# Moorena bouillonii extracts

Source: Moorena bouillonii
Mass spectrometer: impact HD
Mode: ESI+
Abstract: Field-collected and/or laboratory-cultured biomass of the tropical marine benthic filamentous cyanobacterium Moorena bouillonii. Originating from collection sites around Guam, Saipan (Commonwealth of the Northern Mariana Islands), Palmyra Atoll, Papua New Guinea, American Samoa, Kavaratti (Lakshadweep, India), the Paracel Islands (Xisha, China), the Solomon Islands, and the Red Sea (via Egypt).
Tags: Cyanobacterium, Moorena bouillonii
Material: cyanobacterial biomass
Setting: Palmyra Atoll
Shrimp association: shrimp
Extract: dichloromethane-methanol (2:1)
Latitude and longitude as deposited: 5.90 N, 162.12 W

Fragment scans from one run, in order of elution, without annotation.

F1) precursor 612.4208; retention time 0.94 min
strong (>30%): 314.1487 312.1697 185.0603 156.1160 114.1002 100.0829
medium (5-30%): 417.2680 389.2739 313.1723 286.1523 159.0439 157.0638 134.0707 84.9972

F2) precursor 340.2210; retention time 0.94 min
strong (>30%): 340.2207
medium (5-30%): 322.2120 256.2472 184.0949 145.0783 98.9951
weak (<5%): 135.0938 116.0804 114.0270 86.9951 81.0389

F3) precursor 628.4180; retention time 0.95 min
strong (>30%): 328.1650 173.0603 156.1158 100.0828
medium (5-30%): 329.1679 326.1510 301.2349 300.1691 210.1315 201.0572 100.9943 73.0318
weak (<5%): 625.0351 157.1187

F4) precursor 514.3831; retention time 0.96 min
strong (>30%): 228.1429 214.1258 200.1457 186.1287 156.1157 100.0831
medium (5-30%): 301.2350 229.1448 215.1288 201.1506 157.1175 142.0986 101.0870 86.0655

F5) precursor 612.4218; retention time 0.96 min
strong (>30%): 312.1682 185.0604 157.0633 114.1004 100.0826 84.9971
medium (5-30%): 417.2672 389.2722 314.1492 313.1726 284.1737 258.1336 156.1150 134.0703

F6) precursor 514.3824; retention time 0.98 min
strong (>30%): 228.1433 214.1262 200.1456 186.1291 156.1161 100.0830 86.0656
medium (5-30%): 229.1464 215.1300 201.1491 187.1309 157.1195 142.0988 101.0870

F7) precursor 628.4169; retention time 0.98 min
strong (>30%): 328.1656 173.0600 156.1159 100.0828
medium (5-30%): 625.0377 329.1689 301.2368 300.1702 210.1308 201.0574 176.1074 101.0863 100.9942 73.0311

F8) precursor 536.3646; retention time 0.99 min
strong (>30%): 536.3649 381.2283 254.1217
medium (5-30%): 436.3112 395.2469 382.2313 268.1390 250.1268 236.1099 200.1473 196.0778 168.0780 156.1164 141.0278

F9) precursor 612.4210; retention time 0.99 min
strong (>30%): 312.1693 185.0609 114.1004 100.0832
medium (5-30%): 417.2670 389.2712 313.1715 284.1723 157.0636 156.1155 84.9971
weak (<5%): 390.2792 285.1761 103.0099

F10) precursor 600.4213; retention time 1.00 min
strong (>30%): 312.1702 300.1687 298.1525 185.0605 173.0599 156.1154 145.0621 100.0830
medium (5-30%): 301.1736 270.1568 157.0647 142.0991 86.0640 84.9965

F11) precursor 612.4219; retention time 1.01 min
strong (>30%): 312.1693 185.0605 157.0632 100.0828 84.9969
medium (5-30%): 314.1793 313.1738 284.1737 156.1151 114.0999
weak (<5%): 417.2664 389.2718 186.0640 103.0096

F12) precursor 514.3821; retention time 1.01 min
strong (>30%): 228.1438 214.1257 200.1458 186.1288 156.1155 100.0828
medium (5-30%): 229.1482 215.1283 201.1483 187.1311 142.0983 101.0855 86.0650
weak (<5%): 157.1201
